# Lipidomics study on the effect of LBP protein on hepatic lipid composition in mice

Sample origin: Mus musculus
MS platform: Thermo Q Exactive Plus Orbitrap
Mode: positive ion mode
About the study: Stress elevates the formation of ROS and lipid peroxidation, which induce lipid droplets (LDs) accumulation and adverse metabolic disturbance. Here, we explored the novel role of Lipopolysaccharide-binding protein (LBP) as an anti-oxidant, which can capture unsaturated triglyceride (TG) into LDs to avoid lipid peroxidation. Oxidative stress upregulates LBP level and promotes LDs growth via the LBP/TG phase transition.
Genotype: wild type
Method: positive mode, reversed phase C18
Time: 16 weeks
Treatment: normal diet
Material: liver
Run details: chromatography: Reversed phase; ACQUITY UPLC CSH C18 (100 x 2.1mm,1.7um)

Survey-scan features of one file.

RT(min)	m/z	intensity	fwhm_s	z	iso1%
8.20	721.5886	1.3e5	6	-	-
8.20	213.1493	1.2e5	32	-	-
8.20	367.2482	1.2e5	47	-	-
8.20	766.5410	1.1e5	7	-	-
8.20	201.1129	1.1e5	74	-	-
8.20	313.2020	1.1e5	51	-	-
8.20	247.1701	1.0e5	43	-	-
8.20	295.2642	1.0e5	32	-	-
8.20	327.2903	8.3e4	14	-	-
8.20	283.1549	7.6e4	15	-	-
8.23	870.5265	8.4e5	7	1	60
8.23	818.5123	7.5e5	7	1	59
8.23	840.5543	3.1e5	6	1	78
8.23	502.4124	2.4e5	452	-	-
8.23	341.2335	1.6e5	129	-	-
8.23	663.4571	1.4e5	132	1	51
8.23	688.4950	1.3e5	11	-	-
8.23	283.2835	1.2e5	25	-	-
8.23	857.7594	1.2e5	25	-	-
8.23	244.1916	1.2e5	36	-	-
8.23	287.2420	1.2e5	82	-	-
8.23	269.1757	1.1e5	106	-	-
8.23	288.2543	1.1e5	26	-	-
8.23	476.3601	1.1e5	34	-	-
8.23	263.2017	1.1e5	387	-	-
8.23	221.1181	8.3e4	39	-	-
8.23	614.4115	7.6e4	27	-	-
8.23	373.3112	7.5e4	29	-	-
8.25	832.5881	8.8e5	7	1	58
8.25	301.5406	2.1e5	17	-	-
8.25	217.1960	1.2e5	147	-	-
8.25	255.1964	9.6e4	91	-	-
8.25	505.3939	7.9e4	21	-	-
8.27	760.4901	1.4e6	6	1	46
8.27	782.4742	4.9e5	6	1	67
8.27	850.4617	2.1e5	6	-	-
8.27	886.5531	1.1e5	7	-	-
8.27	307.2276	8.4e4	28	-	-
8.27	216.1603	7.5e4	21	-	-
8.30	762.5091	7.2e5	7	1	42
8.30	742.5412	1.8e5	6	-	-
8.30	350.8936	8.3e4	24	-	-
8.30	388.2556	7.7e4	6	-	-
8.32	232.1171	1.2e5	147	-	-
8.34	575.5058	1.4e6	7	1	36
8.34	764.5491	1.3e6	6	1	47
8.34	883.5353	1.3e6	6	1	47
8.34	769.5025	9.4e5	7	1	40
8.34	861.5525	7.0e5	7	1	51
8.34	905.5163	5.3e5	6	1	44
8.34	747.5207	3.9e5	6	-	-
8.34	791.4839	3.2e5	6	-	-
8.34	810.5794	3.2e5	6	-	-
8.34	230.1760	7.9e4	22	-	-
8.34	265.0046	7.4e4	18	-	-
8.34	1056.3007	7.3e4	21	-	-
8.37	718.5422	6.7e5	7	1	41
8.37	906.6067	1.8e5	14	-	-
8.37	638.5752	1.0e5	227	-	-
8.37	503.4156	9.1e4	22	-	-
8.37	229.1081	8.4e4	22	-	-
8.37	982.2826	8.2e4	21	-	-
8.39	805.0568	7.2e5	6	-	-
8.39	841.6227	5.0e5	6	1	54
8.39	940.5298	4.8e5	7	1	47
8.39	866.5257	4.5e5	7	-	-
8.39	856.5863	3.9e5	10	1	55
8.39	840.6254	3.5e5	6	-	-
8.39	862.5133	3.5e5	7	-	-
8.39	934.5130	3.2e5	7	-	-
8.39	826.6075	2.8e5	4	-	-
8.39	882.4970	2.7e5	7	-	-
8.39	924.5059	2.7e5	7	1	61
8.39	889.5323	2.4e5	7	-	-
8.39	950.4872	2.0e5	6	-	-
8.39	864.5148	2.0e5	7	-	-
8.39	902.5226	2.0e5	6	-	-
8.39	201.1352	1.9e5	4	-	-
8.39	1002.5011	1.9e5	7	-	-
8.39	298.2470	1.6e5	456	-	-
8.39	252.2048	1.3e5	159	-	-
8.39	888.5150	1.3e5	12	-	-
8.39	255.1235	1.1e5	18	-	-
8.39	297.2071	1.0e5	24	-	-
8.39	282.2517	1.0e5	12	-	-
8.39	550.8771	1.0e5	15	-	-
8.39	344.2439	9.8e4	114	-	-
8.39	556.4443	9.7e4	19	-	-
8.39	243.0202	9.3e4	22	-	-
8.39	280.0976	9.0e4	17	-	-
8.39	404.3022	8.9e4	21	-	-
8.39	323.1864	8.5e4	33	-	-
8.39	343.1552	8.5e4	21	-	-
8.39	254.2487	8.3e4	22	-	-
8.39	358.2600	7.9e4	18	-	-
8.41	750.5100	8.9e5	7	1	42
8.41	790.5345	8.0e5	7	1	65
8.41	410.7634	2.4e5	8	2	47
8.41	1008.5183	1.9e5	6	1	46
8.41	858.5267	1.6e5	6	-	-
8.41	235.1702	1.2e5	76	-	-
8.41	211.0974	9.4e4	15	-	-
8.41	228.2695	9.0e4	22	-	-
8.41	496.4230	8.9e4	22	-	-
8.41	759.2256	8.6e4	24	-	-
8.41	385.3385	8.2e4	18	-	-
8.41	296.2594	7.9e4	11	-	-
8.41	760.2243	7.4e4	17	-	-
8.43	719.5745	4.1e5	6	1	47
8.43	362.2915	1.9e5	457	-	-
8.43	328.2585	1.7e5	137	-	-
8.43	371.3168	1.1e5	21	-	-
8.43	264.1967	9.9e4	22	-	-
8.43	270.2436	9.3e4	25	-	-
8.43	573.9026	9.1e4	22	-	-
8.43	249.2224	8.6e4	385	-	-
8.43	202.1082	8.2e4	10	-	-
8.43	263.1650	8.0e4	24	-	-
8.43	500.3969	8.0e4	18	-	-
8.43	360.2757	7.5e4	21	-	-
8.46	890.5787	1.0e6	7	1	49
8.46	904.5944	7.5e5	8	1	58
8.46	613.5223	6.7e5	7	1	42
8.46	895.5340	5.6e5	7	-	-
8.46	627.5379	4.7e5	7	-	-
8.46	909.5501	3.9e5	7	1	60
8.46	758.4747	3.1e5	7	-	-
8.46	814.5413	2.7e5	5	1	47
8.46	887.5679	2.4e5	7	-	-
8.46	917.5164	2.2e5	5	1	69
8.46	931.5344	1.9e5	5	-	-
8.46	833.5182	9.6e4	11	-	-
8.46	233.1909	8.2e4	22	-	-
8.46	385.2962	7.5e4	19	-	-
8.46	573.4921	7.4e4	7	-	-
8.48	736.4922	7.1e5	7	1	38
8.48	854.5706	5.3e5	8	1	53
8.48	452.5207	2.6e5	5	-	-
8.48	870.5432	9.6e4	5	-	-
8.48	388.2556	7.9e4	10	-	-
8.48	272.9454	7.5e4	7	-	-
8.50	786.5059	1.2e6	6	1	48
8.50	808.4860	4.1e5	6	1	53
8.50	876.4754	1.3e5	6	-	-
8.50	413.2680	1.1e5	19	-	-
8.53	816.5540	4.8e5	10	-	-
8.53	776.5258	4.6e5	7	1	51
8.53	797.5326	1.4e5	6	-	-
8.53	350.2554	9.1e4	8	-	-
8.53	380.2155	8.9e4	18	-	-
8.55	760.4916	6.2e5	7	1	53
8.55	356.9106	1.4e5	40	-	-
8.55	274.1658	1.0e5	21	-	-
8.55	424.8984	8.8e4	24	-	-
8.57	794.5131	9.8e5	7	1	59
8.57	822.6028	1.1e5	6	-	-
8.57	239.2014	9.1e4	21	-	-
8.60	863.5166	2.0e5	7	-	-
8.60	474.3811	1.4e5	340	-	-
8.60	344.2808	1.1e5	22	-	-
8.60	342.3104	1.1e5	22	-	-
8.60	228.2331	9.3e4	21	-	-
8.62	976.4858	1.3e5	5	-	-
8.64	886.5140	8.1e5	9	-	-
8.64	865.6204	6.1e5	11	-	-
8.67	859.5426	8.2e5	7	2	122
8.67	422.7629	7.5e5	9	-	-
8.67	423.2648	6.7e5	7	-	-
8.67	965.5396	6.6e5	8	-	-
8.67	964.5302	6.0e5	11	-	-
8.67	834.5294	5.7e5	9	-	-
8.67	926.5224	5.5e5	8	-	-
8.67	906.4978	5.5e5	9	-	-
8.67	279.0945	4.1e5	230	-	-
8.67	275.2016	3.0e5	19	-	-
8.69	1220.8452	1.4e6	5	-	-
8.69	1270.8064	1.4e6	5	2	103
8.69	890.5245	1.4e6	8	1	41
8.69	1639.5953	1.2e6	5	-	-
8.69	1623.1199	1.1e6	5	-	-
8.69	868.0262	1.0e6	5	-	-
8.69	1265.8340	9.9e5	5	-	-
8.69	207.1354	7.1e5	8	-	-
8.69	207.1409	6.4e5	6	-	-
8.69	293.2122	6.0e5	379	-	-
8.69	301.5497	5.4e5	9	-	-
8.69	612.5593	4.5e5	26	-	-
8.69	369.2650	2.9e5	17	-	-
8.71	928.5924	1.2e6	8	-	-
8.71	1244.8435	1.0e6	6	-	-
8.71	651.5382	9.5e5	5	-	-
8.71	601.5224	7.0e5	6	-	-
8.71	913.5288	5.3e5	11	-	-
8.71	1702.0987	4.6e5	5	-	-
8.71	207.3866	4.6e5	8	-	-
8.71	223.1701	4.2e5	11	-	-
8.71	217.1080	4.1e5	15	-	-
8.71	253.2171	3.7e5	19	-	-
8.71	270.2156	3.4e5	11	-	-
8.73	762.5081	9.1e5	8	-	-
8.73	878.5788	5.2e5	9	-	-
8.73	966.5486	3.8e5	9	-	-
8.73	237.1858	2.4e5	19	-	-
8.73	267.2329	2.2e5	23	-	-
8.75	841.5620	1.4e6	4	-	-
8.77	912.5271	3.4e5	5	-	-
8.77	259.1548	1.6e5	12	-	-
8.80	848.7751	1.2e6	5	-	-
8.80	872.7717	1.1e6	5	-	-
8.80	208.1499	1.1e6	8	-	-
8.80	208.3944	9.9e5	7	-	-
8.80	1664.1701	7.6e5	5	-	-
8.80	208.4006	5.3e5	7	-	-
8.80	299.2228	2.1e5	11	-	-
8.80	243.1236	1.6e5	12	-	-
8.80	341.2698	1.3e5	11	-	-
8.82	728.5231	1.2e6	7	1	58
8.82	790.5376	9.5e5	7	-	-
8.82	227.1286	4.0e5	13	-	-
8.82	816.5482	2.5e5	7	-	-
8.82	798.5296	2.4e5	8	-	-
8.82	419.3173	2.2e5	13	-	-
8.82	474.3812	2.1e5	11	-	-
8.82	284.2955	1.7e5	11	-	-
8.82	201.1128	1.6e5	9	-	-
8.82	261.2222	1.5e5	9	-	-
8.82	269.1755	1.5e5	8	-	-
8.82	329.2697	1.4e5	8	-	-
8.82	269.2484	1.3e5	8	-	-
8.82	255.1598	1.3e5	11	-	-
8.84	792.5939	1.1e6	5	1	48
8.84	787.5314	5.6e5	5	1	59
8.84	861.5359	4.2e5	9	-	-
8.84	776.5816	4.2e5	5	-	-
8.84	373.2963	2.0e5	11	-	-
8.84	280.2644	1.9e5	11	-	-
8.84	241.1442	1.8e5	7	-	-
8.84	460.3649	1.3e5	8	-	-
8.84	239.1286	1.3e5	9	-	-
8.84	532.4230	1.2e5	8	-	-
8.86	862.6279	1.3e6	5	1	56
8.86	884.6113	5.7e5	5	-	-
8.86	209.1333	4.1e5	5	-	-
8.86	520.5112	3.1e5	7	-	-
8.86	281.2484	2.9e5	13	-	-
8.86	291.1963	2.3e5	12	-	-
8.86	209.1395	2.2e5	5	-	-
8.86	209.3844	1.9e5	5	-	-
8.86	309.2435	1.7e5	12	-	-
8.86	274.1659	1.7e5	11	-	-
8.86	271.1912	1.6e5	11	-	-
8.86	307.1914	1.6e5	9	-	-
8.86	738.5081	1.5e5	9	-	-
8.86	469.3550	8.5e4	8	-	-
8.88	714.5099	1.3e6	7	1	50
8.88	814.5395	6.2e5	6	-	-
8.88	812.5470	4.4e5	8	-	-
8.88	874.4957	4.4e5	7	-	-
8.88	862.5647	3.9e5	4	1	62
8.88	629.5565	1.4e5	9	-	-
8.91	880.5116	1.3e6	8	1	70
8.91	902.4931	5.0e5	5	-	-
8.91	288.9231	4.7e5	5	-	-
8.91	226.9524	3.0e5	5	-	-
8.91	365.1067	2.7e5	11	-	-
8.93	577.5217	6.7e5	8	1	50
8.93	880.5856	4.9e5	5	-	-
8.93	881.7600	4.1e5	6	-	-
8.93	285.2071	2.0e5	12	-	-
8.95	880.8343	1.1e6	4	1	46
8.95	926.8179	9.5e5	8	-	-
8.95	872.5422	9.4e5	4	-	-
8.95	824.7715	8.1e5	4	1	56
8.95	213.1129	1.7e5	12	-	-
8.99	826.6090	1.2e6	7	-	-
8.99	818.5692	7.6e5	10	-	-
8.99	841.6207	6.7e5	11	-	-
9.01	623.5057	1.4e6	6	-	-
9.01	226.1454	9.4e5	5	-	-
9.01	251.2016	7.9e5	237	-	-
9.01	391.2848	6.9e5	27	-	-
9.03	796.5886	1.2e6	7	-	-
9.03	1691.1156	8.8e5	7	1	97
9.03	925.5139	6.4e5	10	-	-
9.06	1593.1618	1.5e6	4	-	-
9.06	1587.1222	7.7e5	10	-	-
9.09	818.0641	1.1e6	5	-	-
9.09	202.4002	9.0e5	8	-	-
9.12	1598.1190	9.4e5	5	-	-
9.12	355.2855	6.8e5	7	-	-
9.12	311.2224	5.0e5	5	-	-
9.12	314.2696	3.7e5	5	-	-
9.14	328.3221	4.8e5	64	-	-
9.16	518.4079	5.7e5	6	-	-
9.16	286.2385	4.6e5	6	-	-
9.16	311.2588	3.4e5	5	-	-
9.18	1548.0999	1.3e6	4	-	-
9.18	802.6089	1.0e6	9	-	-
9.18	398.7630	8.1e5	10	-	-
9.20	1148.3478	1.4e6	7	2	182
9.22	301.5495	1.4e6	13	-	-
9.22	838.5583	8.1e5	11	-	-
9.22	685.2052	6.4e5	11	-	-
9.24	842.5261	8.7e5	13	-	-
9.24	309.2069	6.2e5	15	-	-
9.31	1591.1515	1.1e6	5	-	-
9.31	807.0702	1.0e6	5	-	-
9.31	834.5304	9.1e5	12	-	-
9.33	1520.0725	8.4e5	5	-	-
9.33	722.5591	6.4e5	12	-	-
9.33	1552.0542	3.0e5	7	-	-
9.33	253.2172	2.3e5	49	-	-
9.35	778.4795	1.1e6	7	1	45
9.35	599.5065	1.1e6	7	1	25
9.35	841.6458	5.9e5	5	-	-
9.35	1522.0780	5.4e5	5	-	-
9.35	824.4774	4.4e5	5	-	-
9.35	1505.0358	3.3e5	4	-	-
9.35	1570.0764	3.2e5	8	-	-
9.35	369.2649	2.0e5	20	-	-
9.37	1194.8213	6.5e5	5	1	55
9.37	846.4596	3.4e5	4	-	-
9.39	1506.0578	8.8e5	7	1	95
9.39	1528.0385	6.1e5	5	-	-
9.39	1530.0480	4.5e5	5	-	-
9.42	804.5555	1.1e6	14	1	50
9.42	826.5988	4.1e5	5	-	-
9.42	488.3966	3.3e5	49	-	-
9.42	828.5548	2.9e5	11	-	-
9.42	778.5404	2.8e5	8	-	-
9.44	902.8196	1.2e6	7	-	-
9.44	848.7727	9.9e5	5	-	-
9.44	872.7733	9.8e5	4	-	-
9.44	804.4950	9.0e5	7	1	44
9.44	1554.0552	8.5e5	5	1	82
9.44	901.8073	7.8e5	5	-	-
9.44	744.5573	7.7e5	7	-	-
9.44	625.5223	6.9e5	7	1	50
9.44	852.8027	6.3e5	5	-	-
9.44	878.4918	5.9e5	8	1	51
9.44	391.2857	4.6e5	52	-	-
9.44	850.4959	4.1e5	7	-	-
9.44	365.1067	3.9e5	12	-	-
9.44	872.4757	3.6e5	5	-	-
9.44	338.3426	2.6e5	15	-	-
9.44	1579.0715	2.1e5	7	-	-
9.44	217.1960	1.0e5	7	-	-
9.46	717.5938	1.2e6	5	1	50
9.46	846.5443	9.1e5	8	1	60
9.46	933.5475	4.6e5	5	-	-
9.46	930.6097	4.5e5	5	-	-
9.46	840.5914	3.0e5	5	-	-
9.46	866.4652	2.0e5	5	-	-
9.46	820.5287	1.6e5	5	-	-
9.46	271.1913	1.6e5	42	-	-
9.46	237.2222	1.4e5	42	-	-
9.48	792.5539	9.4e5	12	-	-
9.48	1550.1234	7.5e5	7	-	-
9.48	934.6432	4.6e5	5	-	-
9.48	1572.1009	4.5e5	9	1	105
9.48	1595.0841	4.4e5	8	1	67
9.48	852.6157	4.4e5	7	-	-
9.48	202.1436	4.3e5	8	-	-
9.48	1552.1292	3.7e5	7	1	44
9.48	898.5578	3.6e5	7	-	-
9.48	202.1495	3.0e5	7	-	-
9.48	850.5606	2.9e5	7	-	-
9.48	249.1858	2.8e5	46	-	-
9.48	1594.0819	2.5e5	8	-	-
9.48	202.3946	2.3e5	5	-	-
9.48	480.5519	2.3e5	7	-	-
9.48	221.1544	1.5e5	37	-	-
9.48	356.3536	1.4e5	42	-	-
9.48	245.2272	1.3e5	7	-	-
9.48	255.1964	1.2e5	41	-	-
9.50	843.6381	5.6e5	7	-	-
9.50	828.6255	5.2e5	7	-	-
9.50	868.5400	4.4e5	11	-	-
9.50	860.6180	4.3e5	7	1	56
9.50	864.5285	4.2e5	9	1	58
9.50	884.5137	4.0e5	7	-	-
9.50	819.0716	3.8e5	11	1	72
9.50	942.5440	3.6e5	9	1	47
9.50	600.5229	2.0e5	42	-	-
9.50	275.2015	1.8e5	45	-	-
9.50	516.3919	1.8e5	42	-	-
9.50	383.3188	1.6e5	16	-	-
9.50	225.1127	1.5e5	9	-	-
9.53	1590.1500	1.2e6	5	1	90
9.53	837.6099	4.3e5	9	-	-
9.53	201.6393	4.1e5	8	-	-
9.53	891.5475	4.0e5	9	1	45
9.53	411.7711	3.3e5	5	-	-
9.53	201.6450	2.4e5	7	-	-
9.53	426.8108	2.1e5	5	-	-
9.53	281.2121	2.0e5	43	-	-
9.53	298.2470	2.0e5	43	-	-
9.53	284.2957	1.8e5	41	-	-
9.53	257.1394	1.7e5	39	-	-
9.53	243.1601	1.5e5	42	-	-
